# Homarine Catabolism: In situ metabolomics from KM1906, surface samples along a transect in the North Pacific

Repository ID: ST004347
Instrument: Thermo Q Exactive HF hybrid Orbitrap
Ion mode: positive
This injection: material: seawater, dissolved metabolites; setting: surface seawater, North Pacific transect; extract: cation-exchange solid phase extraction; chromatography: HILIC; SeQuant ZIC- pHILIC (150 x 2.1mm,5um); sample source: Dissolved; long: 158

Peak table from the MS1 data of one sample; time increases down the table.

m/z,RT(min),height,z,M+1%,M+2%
117.066,3.46,1.7e4,-,-,-
251.223,3.46,1.6e4,-,-,-
151.050,3.48,3.2e4,-,-,-
174.033,3.48,1.7e4,-,-,-
192.138,3.48,1.7e4,-,-,-
144.077,3.48,1.6e4,-,-,-
153.127,3.48,1.6e4,-,-,-
708.511,3.49,3.7e4,-,-,-
173.092,3.49,3.0e4,-,-,-
151.116,3.49,2.9e4,-,-,-
278.903,3.49,2.7e4,-,-,-
126.055,3.49,2.6e4,-,-,-
552.871,3.49,2.1e4,-,-,-
229.061,3.49,1.8e4,-,-,-
141.066,3.49,1.7e4,-,-,-
158.081,3.49,1.7e4,-,-,-
227.201,3.51,1.5e4,-,-,-
71.069,3.52,2.7e4,-,-,-
460.269,3.52,1.6e4,-,-,-
304.175,3.52,1.5e4,-,-,-
150.055,3.54,7.3e4,-,-,-
166.050,3.54,5.9e4,-,-,-
236.952,3.54,4.6e4,-,-,-
136.112,3.54,2.2e4,-,-,-
128.082,3.54,1.8e4,-,-,-
314.147,3.54,1.8e4,-,-,-
318.300,3.54,1.7e4,-,-,-
160.023,3.54,1.7e4,-,-,-
262.144,3.55,2.5e4,-,-,-
142.086,3.55,2.0e4,-,-,-
343.154,3.55,1.6e4,-,-,-
145.097,3.57,2.3e4,-,-,-
81.070,3.57,1.5e4,-,-,-
134.071,3.59,2.0e4,-,-,-
191.045,3.59,1.9e4,-,-,-
130.006,3.59,1.7e4,-,-,-
278.211,3.60,2.4e4,-,-,-
284.294,3.60,1.7e4,-,-,-
246.243,3.60,1.6e4,-,-,-
93.045,3.62,3.2e4,-,-,-
168.123,3.62,1.6e4,-,-,-
356.279,3.62,1.5e4,-,-,-
111.044,3.65,1.9e4,-,-,-
428.276,3.65,1.6e4,-,-,-
209.092,3.66,1.9e4,-,-,-
99.068,3.66,1.7e4,-,-,-
265.061,3.66,1.5e4,-,-,-
217.061,3.69,4.6e4,-,-,-
225.134,3.69,2.1e4,-,-,-
211.096,3.69,1.7e4,-,-,-
190.964,3.69,1.7e4,-,-,-
192.087,3.69,1.7e4,-,-,-
366.373,3.69,1.7e4,-,-,-
218.081,3.69,1.5e4,-,-,-
207.089,3.71,2.6e4,-,-,-
366.051,3.71,1.9e4,-,-,-
183.169,3.71,1.8e4,-,-,-
84.045,3.71,1.6e4,-,-,-
173.071,3.73,5.0e4,-,-,-
315.301,3.73,4.2e4,-,-,-
204.066,3.73,3.2e4,-,-,-
180.065,3.73,2.7e4,-,-,-
709.515,3.73,2.0e4,-,-,-
411.109,3.73,1.9e4,-,-,-
212.165,3.73,1.7e4,-,-,-
230.248,3.74,6.5e4,-,-,-
136.039,3.74,3.8e4,-,-,-
84.058,3.74,3.1e4,-,-,-
246.134,3.74,2.6e4,-,-,-
162.066,3.74,2.3e4,-,-,-
139.075,3.74,2.2e4,-,-,-
157.069,3.74,1.7e4,-,-,-
213.093,3.74,1.5e4,-,-,-
101.035,3.74,1.5e4,-,-,-
382.130,3.76,2.2e4,-,-,-
222.112,3.76,2.1e4,-,-,-
98.060,3.77,8.2e4,-,-,-
127.050,3.77,5.9e4,-,-,-
165.066,3.77,3.2e4,-,-,-
160.133,3.77,1.8e4,-,-,-
181.014,3.77,1.6e4,-,-,-
159.999,3.79,4.9e4,-,-,-
267.076,3.79,2.0e4,-,-,-
170.154,3.79,1.9e4,-,-,-
401.887,3.79,1.7e4,-,-,-
157.086,3.79,1.7e4,-,-,-
521.359,3.79,1.7e4,-,-,-
227.212,3.79,1.7e4,-,-,-
322.910,3.79,1.6e4,-,-,-
162.055,3.79,1.5e4,-,-,-
474.893,3.80,3.3e4,-,-,-
193.095,3.80,2.2e4,-,-,-
209.153,3.80,1.9e4,-,-,-
416.374,3.80,1.6e4,-,-,-
161.005,3.82,7.3e4,-,-,-
193.002,3.82,4.1e4,-,-,-
117.041,3.82,2.2e4,-,-,-
126.091,3.82,1.9e4,-,-,-
125.036,3.82,1.7e4,-,-,-
382.877,3.82,1.6e4,-,-,-
